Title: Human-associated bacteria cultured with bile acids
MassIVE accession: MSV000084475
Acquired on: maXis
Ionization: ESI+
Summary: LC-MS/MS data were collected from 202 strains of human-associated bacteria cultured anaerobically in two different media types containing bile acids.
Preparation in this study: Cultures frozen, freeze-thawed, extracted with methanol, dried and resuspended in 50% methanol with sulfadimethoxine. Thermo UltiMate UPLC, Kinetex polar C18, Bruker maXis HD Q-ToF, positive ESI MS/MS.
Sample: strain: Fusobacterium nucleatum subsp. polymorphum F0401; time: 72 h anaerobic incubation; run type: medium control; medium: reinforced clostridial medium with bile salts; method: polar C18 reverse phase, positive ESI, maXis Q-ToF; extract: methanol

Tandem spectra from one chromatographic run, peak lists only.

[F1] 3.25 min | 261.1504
mz_array: [86.0770,91.0335,93.0508,103.0362,105.0509,113.0161,114.0748,115.0389,120.0630,121.0660,132.0635,151.0592,155.0634,168.9687,170.0922,188.1297,189.0256,194.9019,210.9288,216.1349,218.1139,246.8681]
intensity_array: [7.2,3.0,2.7,13.5,6.8,4.5,9.0,2.8,100.0,5.7,8.0,2.5,3.6,3.3,5.6,13.4,2.5,2.6,3.6,5.3,3.6,3.0]

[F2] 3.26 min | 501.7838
mz_array: [86.0764,120.0636,127.0682,136.0620,155.0676,185.1506,213.1488,214.1473,215.1607,217.1235,229.1428,244.1162,245.1166,279.1672,286.1662,302.1418,376.2126,383.2207,384.2306,399.2048,415.1932,473.2571]
intensity_array: [16.4,14.9,11.5,34.7,49.4,51.1,38.1,16.6,10.2,37.6,100.0,10.3,39.1,11.3,55.9,19.8,12.4,92.0,22.5,14.7,10.5,13.0]

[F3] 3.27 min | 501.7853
mz_array: [86.0766,120.0658,136.0606,137.0597,155.0648,183.1357,185.1519,186.1141,213.1490,217.1235,218.1207,229.1432,230.1421,245.1193,246.1227,262.1178,286.1635,287.1681,365.2071,383.2244,384.2246,441.2540]
intensity_array: [31.2,20.1,73.7,16.9,44.3,23.0,93.5,11.3,30.0,40.7,11.5,100.0,17.4,53.9,10.7,15.6,30.8,13.9,11.3,56.6,12.0,12.4]

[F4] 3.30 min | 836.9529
mz_array: [86.0770,110.0530,120.0623,129.0853,171.0624,199.0950,227.0883,230.1037,244.1235,285.1455,296.1871,331.1548,344.1749,384.1769,431.2328,478.2457,608.3295,722.8992,725.4249,747.4200,828.9498,836.9534]
intensity_array: [26.8,20.6,18.4,22.7,19.3,19.3,37.5,100.0,28.9,28.9,19.7,32.3,73.9,18.4,20.3,19.7,18.2,30.2,43.9,19.3,18.4,90.4]

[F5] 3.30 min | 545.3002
mz_array: [116.0530,120.0682,140.0537,162.9051,173.1130,201.1107,202.1110,211.0956,217.1248,229.1420,230.1464,233.1183,245.1162,286.1661,300.1868,365.2195,383.2222,384.2264,408.1810,435.2519,436.1825,534.2882]
intensity_array: [50.0,21.2,20.0,24.0,62.5,50.2,19.1,31.1,15.4,90.8,33.0,31.8,40.8,44.9,61.3,21.9,100.0,22.1,19.4,17.7,15.9,17.1]

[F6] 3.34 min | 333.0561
mz_array: [84.0601,86.0755,108.0276,124.0327,130.0485,131.0530,132.0680,155.9962,169.0071,177.0381,182.9292,184.0570,197.1008,222.9422,228.9290,248.9001,249.0815,265.0346,296.0992,303.1127,313.0896,319.0962]
intensity_array: [8.9,8.5,9.6,9.2,100.0,8.1,14.1,11.2,9.8,9.4,9.2,10.7,8.3,10.3,8.3,8.7,8.7,9.4,11.9,9.4,9.2,8.5]

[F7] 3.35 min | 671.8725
mz_array: [110.0555,120.0648,130.0327,197.1180,200.0520,212.0901,244.1217,296.1936,341.1710,344.1723,345.1935,355.0373,366.1534,367.2615,395.2642,406.2275,475.2386,583.3193,620.9792,635.5078,664.3511,671.8732]
intensity_array: [21.6,22.7,19.0,100.0,15.5,13.9,14.3,91.0,17.0,14.8,13.9,16.3,24.5,17.7,29.2,14.1,19.6,13.2,13.2,13.2,12.8,25.4]

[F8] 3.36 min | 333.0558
mz_array: [77.0192,79.0351,108.0272,113.9518,121.9715,130.0492,132.0396,136.8827,138.0216,140.9031,187.0928,190.0091,197.9751,205.0737,209.0771,210.9098,221.8919,230.1112,234.1257,239.9996,311.6874,333.0597]
intensity_array: [8.1,10.8,9.7,8.8,8.1,35.6,8.3,9.0,12.4,7.9,8.6,8.6,10.1,11.5,8.1,8.6,10.8,10.4,8.8,11.9,15.3,100.0]

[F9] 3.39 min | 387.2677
mz_array: [85.0626,178.1064,183.0025,184.9050,196.1201,197.1218,199.1034,205.0450,205.1188,206.1258,215.1251,233.0724,245.1242,250.1072,254.9328,257.0332,272.1569,273.9123,303.9977,319.0868,326.1746,366.9681]
intensity_array: [4.7,36.8,5.6,4.0,6.1,6.8,4.4,4.8,100.0,23.3,4.7,3.7,5.3,5.3,4.5,3.8,4.0,4.1,4.0,3.7,3.9,4.3]

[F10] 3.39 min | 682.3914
mz_array: [120.0660,181.1639,226.1042,235.0923,263.1264,358.2101,360.1885,361.1920,365.2129,367.0347,425.2491,453.2481,454.2508,455.2556,459.2589,519.2973,545.7994,563.7501,598.3660,622.0331,638.3484,653.3633]
intensity_array: [18.0,12.7,14.2,14.6,38.9,12.9,100.0,28.5,13.1,16.3,12.5,31.5,34.5,22.4,12.5,15.2,16.7,13.5,13.3,16.7,20.9,17.8]

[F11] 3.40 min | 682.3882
mz_array: [84.0609,86.0790,115.0729,120.0621,129.0868,169.1189,172.0934,173.1135,197.1194,226.1019,229.1391,263.1332,333.0593,355.0348,360.1838,361.1860,362.1866,374.2139,400.2101,609.3266,636.3336,653.3552]
intensity_array: [22.7,20.3,33.4,24.4,22.9,18.2,13.9,24.8,16.1,17.3,15.8,36.4,26.3,27.2,100.0,23.6,13.1,14.6,14.3,13.5,16.1,15.8]

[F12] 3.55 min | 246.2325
mz_array: [76.9079,84.9388,88.0566,89.0609,102.0716,105.0519,106.0682,111.9892,121.0817,133.0325,137.0553,154.0605,161.0159,168.9339,184.1934,189.0778,202.2036,205.1209,228.2199,229.2246,244.1576,246.2325]
intensity_array: [3.7,3.8,9.5,3.0,3.2,3.0,18.2,2.7,4.2,3.7,2.7,3.5,2.9,4.9,4.9,2.8,2.7,3.0,23.3,2.9,2.7,100.0]

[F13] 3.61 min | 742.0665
mz_array: [86.0412,86.0768,141.0847,155.1000,187.0663,193.0833,200.1307,228.1260,229.1468,230.0958,294.8079,383.1893,409.2368,475.2472,572.7328,647.4078,666.0118,666.3670,666.6877,667.0129,667.3632,668.6874]
intensity_array: [25.7,32.0,19.4,33.6,21.0,21.9,100.0,25.7,22.4,18.8,19.7,25.7,19.1,19.4,19.7,21.9,31.7,54.4,57.7,20.2,21.9,21.6]

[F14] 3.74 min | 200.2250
mz_array: [83.9297,84.9410,90.9301,91.0354,106.9759,112.9720,115.9400,116.1251,124.0218,127.9857,130.0503,156.9469,158.9634,159.9290,164.9028,176.9029,176.9709,177.9613,184.0523,186.9765,194.9749,200.2246]
intensity_array: [11.9,7.7,19.1,16.3,11.2,9.6,15.1,64.6,8.2,7.5,9.8,8.2,13.0,7.0,4.7,4.7,17.9,8.9,8.6,11.9,16.1,100.0]

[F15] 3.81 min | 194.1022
mz_array: [82.9118,84.9389,97.0092,104.9800,106.0140,107.0313,107.0720,108.0381,115.9858,116.9791,134.0244,134.9277,135.0282,136.0329,140.9334,148.9992,150.8274,153.0374,162.9898,188.9561,192.0915,194.1059]
intensity_array: [5.3,6.8,8.5,5.7,5.8,63.7,7.0,8.4,6.3,5.3,6.4,3.3,100.0,22.3,3.1,6.1,5.0,6.3,6.0,4.3,5.0,24.3]

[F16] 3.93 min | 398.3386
mz_array: [101.0390,139.0582,140.0487,143.1006,162.9043,175.1038,176.9324,185.0665,212.1253,224.8973,231.1125,232.8907,232.9139,237.9066,254.8906,266.9484,295.8854,300.1456,304.1773,352.1429,389.0645,398.3370]
intensity_array: [8.2,10.9,7.7,8.9,7.7,8.9,10.7,9.3,8.0,5.7,9.8,6.6,17.0,13.0,5.2,11.6,9.3,8.6,7.5,9.3,5.7,100.0]

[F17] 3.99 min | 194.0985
mz_array: [91.0336,102.9495,105.0531,107.0310,108.0347,110.9539,114.9030,118.8998,121.0756,125.9749,135.0302,136.0311,143.1289,151.0477,152.9196,166.8461,168.9340]
intensity_array: [8.7,7.6,7.9,48.3,12.6,7.2,5.3,7.4,9.4,8.5,100.0,17.2,4.9,9.9,5.9,4.8,7.4]

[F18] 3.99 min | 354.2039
mz_array: [95.0292,120.0445,128.9374,131.0710,149.0851,157.0010,186.9043,190.1055,217.1431,218.1519,226.9240,233.1791,234.0923,234.1826,252.8946,258.9149,275.0176,280.8817,283.9224,294.8932,319.0115,340.0750]
intensity_array: [3.4,5.5,3.4,6.1,5.0,3.7,3.3,4.3,10.3,3.0,3.1,100.0,3.6,19.9,4.9,3.2,4.6,4.2,4.4,3.5,3.0,3.0]

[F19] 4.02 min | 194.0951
mz_array: [84.9420,91.0349,95.0330,98.0415,103.0333,105.0498,107.0315,109.0572,115.9412,118.9016,118.9639,132.8563,133.0844,135.0265,136.0327,145.9977,151.0869,152.1093,152.9995,162.8992,169.1179,178.9438]
intensity_array: [8.6,13.5,8.1,7.0,9.3,5.7,89.6,14.7,6.7,7.2,9.3,6.5,11.7,100.0,11.7,9.9,6.2,6.7,7.2,6.2,6.7,6.9]

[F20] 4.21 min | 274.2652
mz_array: [84.9403,88.0569,98.0567,106.0682,139.0780,161.0433,184.0689,184.9910,194.9000,195.9476,204.9217,209.9971,210.9388,212.8641,213.9162,214.9004,224.9288,234.9362,241.9434,256.2491,257.2582,274.2641]
intensity_array: [13.7,18.0,5.8,16.7,8.6,10.2,5.8,5.8,7.1,6.2,7.4,6.3,7.7,6.0,5.5,5.6,5.6,6.9,7.4,18.6,14.5,100.0]

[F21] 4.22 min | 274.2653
mz_array: [86.0791,88.0560,88.0795,102.0732,106.0694,107.0682,152.0394,152.9356,158.9168,162.9911,170.9421,187.0428,198.9800,207.0447,212.2331,218.0979,230.2373,249.0549,256.2534,257.2612,258.2580,274.2650]
intensity_array: [0.7,11.8,0.8,6.3,7.4,1.0,0.8,1.0,1.3,0.7,1.0,0.7,1.2,0.7,0.9,0.9,6.4,0.9,19.6,3.3,1.3,100.0]

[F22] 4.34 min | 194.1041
mz_array: [78.9764,97.9763,107.0314,108.0345,112.0205,131.9370,134.0810,135.0274,136.0320]
intensity_array: [5.1,5.2,33.2,2.9,4.8,4.3,4.3,100.0,12.4]

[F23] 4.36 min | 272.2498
mz_array: [85.0828,88.0557,88.9944,100.0584,102.0725,106.0684,113.9458,121.0851,138.9556,154.9443,168.9865,188.0685,200.1258,201.0461,212.2253,223.1055,225.1972,230.2357,254.2360,256.2540,270.3098,272.2473]
intensity_array: [8.1,47.4,7.0,8.6,14.7,100.0,7.3,8.6,7.0,7.3,8.5,8.1,8.3,8.1,17.3,10.2,7.3,11.7,34.4,72.8,7.5,13.0]

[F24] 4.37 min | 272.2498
mz_array: [84.9427,86.0406,88.0567,89.9217,102.0757,106.0689,114.0705,115.9439,152.8763,154.0047,178.9180,203.8965,210.9107,218.8533,228.9181,250.9095,254.2362,255.2417,256.2550,256.9712,257.2533,272.2505]
intensity_array: [11.3,34.1,26.6,12.3,8.7,29.2,7.5,12.1,17.7,8.9,12.9,7.7,12.5,9.5,8.1,9.9,100.0,28.0,75.8,10.1,9.9,57.5]

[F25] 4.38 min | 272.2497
mz_array: [81.0139,85.0799,88.0568,89.0610,100.0564,102.0725,104.0540,106.0671,114.9016,117.0047,118.0709,182.8979,201.1239,211.0912,212.2254,213.2348,214.1146,230.2435,245.1413,254.2381,256.2515,256.8278]
intensity_array: [6.3,5.4,20.3,4.9,27.2,14.2,5.5,22.7,9.3,5.4,17.4,4.8,5.4,6.4,7.7,6.4,5.2,10.1,5.5,100.0,41.4,4.9]

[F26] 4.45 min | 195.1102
mz_array: [84.9392,91.0363,98.0422,99.0753,106.0473,107.0311,108.0658,112.0589,115.9371,124.0977,135.0285,136.0325,144.9448,147.9676,154.0586,174.9609,175.0160]
intensity_array: [10.3,13.1,8.3,5.4,6.3,62.4,9.5,6.6,4.6,9.1,100.0,10.1,3.1,7.7,10.4,3.2,7.8]

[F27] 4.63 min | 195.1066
mz_array: [77.0181,84.9387,86.0415,92.0367,94.0472,96.0219,97.9738,98.0414,98.9763,106.9601,107.0312,109.9398,123.0750,134.9395,135.0284,136.0316,136.0629,152.9410,164.0476,167.9026,169.1227,191.0117]
intensity_array: [4.7,4.9,3.1,4.2,4.3,3.9,3.3,5.6,4.0,4.8,72.7,7.8,9.4,4.4,100.0,13.3,7.4,5.0,4.9,3.8,6.9,4.4]

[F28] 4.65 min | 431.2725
mz_array: [84.0245,90.9589,127.0669,128.9367,158.9500,158.9921,184.8924,204.8763,225.1474,226.9433,272.9094,289.1674,311.8672,326.9919,350.8951,415.7932,426.1829,429.2494,431.2742]
intensity_array: [9.9,12.7,5.3,8.2,5.8,5.9,5.4,5.6,5.1,10.1,4.5,5.6,6.7,8.8,4.2,6.4,3.2,5.3,100.0]

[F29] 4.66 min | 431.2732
mz_array: [90.9581,101.9329,102.0724,133.0789,166.9851,190.9704,193.9023,194.8855,199.1364,216.1089,217.0794,226.9374,290.9641,291.0802,292.8643,312.9548,314.8954,315.0511,336.2401,409.2271,429.2573,431.2727]
intensity_array: [1.2,1.4,1.2,1.5,1.2,1.3,1.8,1.2,1.4,1.4,2.1,2.4,1.2,1.4,1.3,1.5,2.4,1.6,1.5,1.2,2.8,100.0]

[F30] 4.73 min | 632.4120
mz_array: [213.1551,227.1306,245.1416,337.2469,338.2520,355.2567,356.2596,357.2623,373.2683,374.2704,410.2527,419.7587,429.2332,431.2726,432.2751,433.2837,447.2379,448.2406,449.2431,465.2490,466.2531,483.2636]
intensity_array: [2.0,1.8,3.6,5.5,1.9,100.0,28.9,5.8,22.7,6.0,3.7,1.8,2.3,18.5,2.8,2.1,15.0,3.5,2.2,27.7,7.6,6.2]

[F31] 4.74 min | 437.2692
mz_array: [83.0680,107.0682,109.0821,133.0509,181.1071,213.1651,221.0517,287.1907,313.2105,337.2447,341.1479,355.1758,355.2588,356.2617,375.1663,405.1378,409.1763,411.1602,425.1971,427.1903,428.1988,434.2777]
intensity_array: [7.4,14.2,7.4,7.4,8.6,8.8,8.5,7.7,15.0,16.9,10.0,9.2,100.0,37.3,7.6,8.8,60.9,8.5,10.6,52.0,10.6,36.5]

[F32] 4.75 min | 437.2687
mz_array: [159.0860,162.1196,163.1335,206.1157,246.1487,257.0211,273.1763,285.1776,337.2444,355.2556,356.2620,357.2637,381.9866,409.1795,410.1772,417.2301,418.2411,425.2277,426.1747,427.1874,429.2271,434.2786]
intensity_array: [5.0,6.3,3.8,4.0,3.7,4.8,6.3,4.4,5.1,100.0,27.0,15.4,3.8,10.7,7.7,4.7,3.9,3.8,3.8,19.7,9.8,15.8]

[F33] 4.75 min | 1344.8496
mz_array: [431.2734,432.2754,433.2813,449.2817,839.5679,840.5724,841.5755,842.5805]
intensity_array: [28.6,7.9,1.0,2.0,100.0,48.4,13.4,2.4]

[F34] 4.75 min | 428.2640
mz_array: [81.0510,145.0858,147.0996,159.1029,161.1198,173.1222,199.1337,213.1518,227.1347,227.1679,245.1444,247.1567,255.2031,259.1603,337.2474,355.2567,356.2599,357.2649,373.2668,393.2022,411.2134,412.2138]
intensity_array: [2.1,2.4,4.1,2.7,2.0,1.9,2.9,3.3,2.2,3.4,8.9,2.0,2.6,4.3,4.9,100.0,36.0,4.6,6.3,3.5,8.1,2.4]

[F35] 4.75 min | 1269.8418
mz_array: [373.2717,431.2698,453.2555,454.2586,471.2680,856.5366,857.5359,861.5497,862.5534,863.5604,864.5447,879.5569,880.5711,881.5679,1269.8408]
intensity_array: [1.1,1.5,12.2,3.8,1.8,1.8,4.3,100.0,57.3,17.1,1.5,4.3,1.3,1.2,1.9]

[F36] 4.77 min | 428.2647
mz_array: [107.0674,135.1018,147.1030,159.1022,185.1208,199.1352,213.1538,221.1422,227.1651,245.1427,254.1913,273.1707,337.2420,338.2481,355.2572,356.2608,357.2618,373.2691,374.2682,393.2039,411.2148,412.2270]
intensity_array: [2.4,2.1,2.9,3.6,1.9,2.8,3.3,2.0,2.5,6.5,2.0,1.9,3.1,1.9,100.0,36.0,5.6,9.3,3.0,1.8,6.9,1.6]

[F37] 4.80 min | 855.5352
mz_array: [92.0418,355.2605,370.2393,431.2725,432.2780,447.2442,448.2459,465.2539,466.2624,467.2486,563.2318,589.2545,642.8864,647.3884,651.3939,651.8965,671.1370,723.3776,810.4241,813.8378,853.5466,855.5338]
intensity_array: [3.2,3.0,2.8,14.7,6.4,24.5,7.2,10.5,6.6,5.4,2.7,3.1,3.1,2.7,15.8,4.7,2.7,4.1,2.7,3.0,3.1,100.0]

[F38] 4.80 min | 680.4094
mz_array: [271.1076,274.2702,337.2485,355.2562,356.2582,373.2667,374.2789,375.2703,428.7614,428.7903,437.2703,447.2433,465.2461,466.2538,476.2692,483.2573,632.4080,632.9130,633.9385,643.3882,651.3889,651.8866]
intensity_array: [4.2,3.8,3.8,100.0,21.0,28.1,3.4,2.6,2.4,2.9,3.7,10.6,14.2,7.5,2.5,4.8,4.1,3.6,2.6,2.6,3.2,6.9]

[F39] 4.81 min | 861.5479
mz_array: [187.1355,355.2623,373.2816,431.2739,432.2721,435.2460,448.2429,449.2083,453.2530,454.2639,455.2674,471.2561,642.8948,651.8918,657.9052,660.9826,753.4927,855.5239,857.5430,858.5377,859.5185,861.5489]
intensity_array: [6.7,8.2,6.7,38.1,13.3,9.5,8.5,7.0,100.0,25.8,8.9,7.1,7.0,18.6,8.7,8.3,7.6,7.3,17.3,12.1,10.2,49.4]

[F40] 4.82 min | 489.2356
mz_array: [80.9271,129.0844,159.1055,183.1040,214.1559,355.2522,411.2158,429.2300,430.7336,431.2718,432.2784,433.2303,434.2475,447.2387,449.2737,451.2350,453.2575,459.2478,465.2518,466.2478,469.2351,483.2599]
intensity_array: [21.0,16.1,7.7,9.8,8.0,12.1,19.8,22.5,8.0,91.0,19.5,15.6,9.8,49.2,9.5,13.0,17.1,8.0,100.0,16.5,10.8,24.0]

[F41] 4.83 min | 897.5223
mz_array: [120.0611,143.1031,200.9476,227.0896,431.2669,432.2781,437.2400,453.2518,465.2450,471.2705,489.2332,490.2397,491.2307,492.2355,592.0238,651.3714,719.3543,856.5344,857.5316,861.5396,875.5363,879.5422]
intensity_array: [3.7,4.4,4.4,3.6,13.7,15.6,4.7,9.6,6.6,4.8,100.0,37.5,48.7,19.0,4.0,4.4,4.1,3.7,6.2,4.5,3.8,3.7]

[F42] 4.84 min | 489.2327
mz_array: [80.9272,81.0494,82.9242,159.1048,161.1252,209.1214,227.1707,271.1161,355.2531,411.2168,429.2222,431.2718,433.2364,434.2472,447.2384,449.2936,453.2574,456.2388,457.2405,465.2484,466.2593,483.2611]
intensity_array: [15.1,8.0,7.0,9.5,7.2,10.9,9.3,8.0,30.6,29.2,34.6,63.8,15.3,11.1,92.4,18.7,53.7,20.2,13.5,100.0,8.8,17.0]

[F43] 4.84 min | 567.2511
mz_array: [147.1028,158.9467,201.1123,215.1263,355.2809,356.2594,373.2666,385.2756,406.8828,431.2667,435.2209,453.2584,454.2700,466.2596,466.7162,484.2562,513.7001,521.2374,522.2617,531.1928,557.1887,565.2335]
intensity_array: [9.2,9.0,13.2,9.0,12.2,10.5,12.5,13.0,9.5,50.4,9.2,100.0,20.4,10.0,9.7,10.5,17.0,21.4,10.7,10.7,9.2,10.7]

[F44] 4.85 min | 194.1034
mz_array: [82.0456,83.9101,92.9304,94.0562,98.0434,107.0305,110.0524,135.0283,136.0315,137.1112,143.0695,148.0766,153.0614,162.0882,165.0541,191.0610]
intensity_array: [5.7,7.2,5.2,3.6,11.9,100.0,4.7,88.4,4.1,3.4,3.9,5.4,4.0,5.9,3.6,4.8]

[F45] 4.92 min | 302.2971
mz_array: [80.9295,86.0763,88.0565,88.9342,90.9557,102.0752,120.0388,145.0857,146.8702,167.0748,190.0672,193.0852,214.0508,217.0328,237.1571,253.8923,258.2711,271.0851,279.0772,284.2858,285.2906,302.2958]
intensity_array: [5.7,5.9,8.8,6.2,4.9,8.8,7.5,3.7,9.5,5.9,6.2,6.6,8.2,9.3,10.6,6.2,4.9,7.9,5.3,31.1,8.2,100.0]

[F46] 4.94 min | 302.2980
mz_array: [80.9249,83.0666,84.9409,88.0567,89.0586,90.9571,106.0664,136.9879,151.1049,158.9167,199.8840,224.1062,225.0926,226.9012,232.9258,252.9308,266.0845,284.2895,285.2902,287.1254,299.8566,302.2994]
intensity_array: [3.7,3.0,2.7,6.0,3.2,3.4,10.9,3.5,2.9,3.6,2.9,2.6,2.6,2.7,3.6,3.3,3.6,10.4,2.8,3.9,3.0,100.0]

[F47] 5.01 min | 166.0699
mz_array: [79.0338,83.0515,84.9394,98.0759,102.9495,103.0369,106.0463,116.9560,120.0643]
intensity_array: [7.0,6.6,100.0,6.2,8.3,16.8,7.0,11.5,21.2]

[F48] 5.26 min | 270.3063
mz_array: [85.0823,86.0409,102.1081,116.9557,123.0740,132.9127,139.0611,149.0827,158.9174,166.0038,174.8862,184.1939,186.2080,187.0389,187.2118,194.1180,199.9996,208.9494,237.0641,250.9303,254.2294,270.3059]
intensity_array: [3.4,1.4,3.9,1.1,1.0,0.9,1.0,1.1,1.3,1.2,1.0,4.7,34.3,0.9,5.1,0.8,1.2,0.8,0.8,0.9,1.0,100.0]

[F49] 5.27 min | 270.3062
mz_array: [84.9392,85.0803,97.0482,102.1102,102.9318,114.1123,115.1120,133.9512,140.9017,153.0225,158.9200,171.1801,178.9275,184.1908,186.2073,186.7750,187.2136,203.0707,212.8779,223.9379,254.2352,270.3064]
intensity_array: [1.0,2.7,0.7,5.4,1.1,1.5,0.8,1.2,1.0,1.0,1.1,0.8,0.8,5.5,26.9,0.9,7.5,0.9,0.8,1.4,1.6,100.0]

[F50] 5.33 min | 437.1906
mz_array: [82.9287,94.9905,128.9364,156.1588,158.9519,160.9538,170.9965,174.1208,192.9089,204.8755,217.8990,220.9244,224.9013,232.8848,243.9190,254.9473,284.8410,303.1088,319.1556,320.0803,369.0023,437.1913]
intensity_array: [9.1,9.3,13.3,7.4,7.8,9.9,9.0,9.7,11.2,9.0,6.7,7.2,9.0,9.3,8.6,8.2,8.0,26.3,13.0,8.0,7.2,100.0]

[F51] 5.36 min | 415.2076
mz_array: [77.0201,81.0151,81.0513,87.0250,91.0346,105.0484,106.0230,107.0664,111.0291,119.0685,120.0723,129.0364,135.0644,136.0657,147.0497,170.9655,180.9529,230.8734,251.1085,287.0155,330.9587,412.3438]
intensity_array: [2.6,2.8,1.9,2.0,4.1,2.8,1.9,10.8,2.0,100.0,8.4,1.7,12.8,1.8,4.0,3.3,2.6,2.2,1.8,2.7,1.9,1.8]

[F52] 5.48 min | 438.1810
mz_array: [140.0198,141.0797,161.0017,166.9232,192.9202,229.0735,243.0867,254.2592,254.8826,259.0897,274.8180,302.8755,303.1104,314.8633,327.3239,349.8420,372.8730,372.9999,421.2566]
intensity_array: [31.7,56.1,51.2,41.4,51.2,47.5,64.6,34.1,51.2,43.9,51.2,37.8,100.0,46.3,34.1,42.7,46.3,36.6,42.7]

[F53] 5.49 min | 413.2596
mz_array: [79.0372,84.0352,91.0352,92.0362,93.0486,107.0676,115.0340,117.0557,119.0680,120.0734,156.0625,204.8740,217.1035,222.9763,238.9972,250.9165,288.8808,290.8709,305.9241,345.0445,407.1430,413.2539]
intensity_array: [13.4,9.2,9.9,9.0,11.2,21.4,7.3,7.8,100.0,47.1,13.6,9.5,7.8,8.3,8.7,13.4,7.8,9.2,10.7,9.9,7.3,30.3]

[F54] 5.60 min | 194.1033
mz_array: [98.9689,105.0530,107.0312,110.0795,121.0115,123.0275,124.0981,135.0272,135.0624,143.0682,143.1021,154.0319,156.8832,156.9576,164.0718,194.1034]
intensity_array: [5.7,10.3,93.0,8.7,5.5,5.4,6.3,100.0,6.0,3.8,5.4,4.6,4.7,3.5,6.0,5.7]

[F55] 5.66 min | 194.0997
mz_array: [83.0415,84.9100,94.0131,95.0650,98.0395,107.0312,108.0319,113.0894,115.0541,124.0939,125.0172,135.0277,151.0955,175.0983]
intensity_array: [4.5,4.6,6.1,2.6,11.9,58.4,3.7,2.3,2.2,4.7,6.0,100.0,3.7,4.4]

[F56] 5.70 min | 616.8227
mz_array: [123.9806,186.9524,216.9120,220.9164,232.8911,242.9186,249.1718,254.9748,279.0713,288.9135,291.9286,353.9510,393.9759,453.2088,455.9996,456.9751,457.9803,477.9919,512.2390,540.0054,550.2181,558.0287]
intensity_array: [15.7,17.8,15.7,16.1,15.7,17.4,17.8,17.4,16.1,17.4,17.8,18.6,38.5,15.7,36.9,16.5,25.0,24.2,16.9,100.0,15.7,50.0]

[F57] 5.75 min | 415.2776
mz_array: [109.0835,119.0673,121.0845,133.0842,135.1001,147.1010,149.1165,161.1162,177.1150,193.1096,201.1547,215.1669,221.1411,229.1836,247.1576,249.1779,261.1794,263.1904,357.2708,358.2761,413.2320,415.2767]
intensity_array: [1.8,2.4,1.7,3.1,9.0,3.3,3.7,3.2,1.9,2.0,2.0,2.5,3.0,2.0,2.0,2.7,1.7,2.8,11.8,4.9,4.9,100.0]

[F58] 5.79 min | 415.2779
mz_array: [93.0514,95.0656,119.0678,133.0880,135.1034,147.0999,161.1194,175.1343,187.1333,189.1500,195.1274,201.1517,215.1680,247.1560,261.1717,275.1919,357.2718,358.2757,359.2771,395.2272,413.2344,415.2768]
intensity_array: [1.9,2.7,2.1,1.8,2.7,2.7,2.8,2.4,2.3,2.5,2.1,2.8,4.3,1.9,2.1,3.1,17.3,5.4,1.8,2.2,3.1,100.0]

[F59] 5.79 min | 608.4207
mz_array: [195.1256,209.1394,215.1700,243.1994,261.1752,275.1937,311.2653,339.2628,357.2731,358.2774,359.2789,394.2559,403.2619,412.2662,413.2357,414.2417,431.2416,432.2422,449.2533,450.2611,467.2673,468.2694]
intensity_array: [4.4,2.1,2.2,2.4,4.5,2.1,2.4,6.3,100.0,27.2,8.6,2.5,3.2,3.2,3.1,2.1,15.6,5.6,26.5,6.8,13.3,4.0]

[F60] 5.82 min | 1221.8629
mz_array: [415.2789,437.2598,438.2647,439.2704,455.2708,628.3972,636.3793,775.5118,823.5467,824.5432,825.5501,826.5579,827.5418,828.5474,829.4122,829.5614,830.5650,831.5684,832.5624]
intensity_array: [1.8,58.7,14.4,1.6,1.7,1.3,1.1,1.1,2.2,12.5,11.0,3.3,2.0,1.1,1.3,100.0,51.3,13.2,3.0]

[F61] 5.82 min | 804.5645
mz_array: [357.2729,415.2776,416.2810,417.2843,433.2885,434.2907,608.4178,608.9200]
intensity_array: [4.0,100.0,18.8,1.9,16.8,3.2,2.5,1.6]

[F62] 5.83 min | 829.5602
mz_array: [185.1212,215.1280,357.2707,415.2779,416.2738,433.2899,437.1888,437.2611,438.1933,438.2626,439.1898,439.2670,440.2724,450.2573,455.2711,456.2762,593.3887,635.3808,757.5115,758.5142,826.5461,829.5553]
intensity_array: [1.4,1.1,1.6,9.7,1.7,3.3,33.7,100.0,7.6,30.3,2.1,5.2,1.2,1.1,4.6,1.3,1.1,2.6,1.5,1.4,1.7,7.1]

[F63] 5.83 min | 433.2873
mz_array: [95.0665,121.0836,133.0842,135.1008,149.1196,161.1156,175.1360,215.1652,216.1692,221.1406,247.1549,261.1749,263.1910,275.1900,321.2582,339.2579,357.2713,358.2738,395.2222,413.2298,414.2303,431.2418]
intensity_array: [9.2,6.5,8.5,7.5,9.6,6.8,8.3,4.8,7.4,6.9,6.6,8.3,5.3,5.5,6.0,4.8,70.5,22.8,21.0,47.7,15.2,100.0]
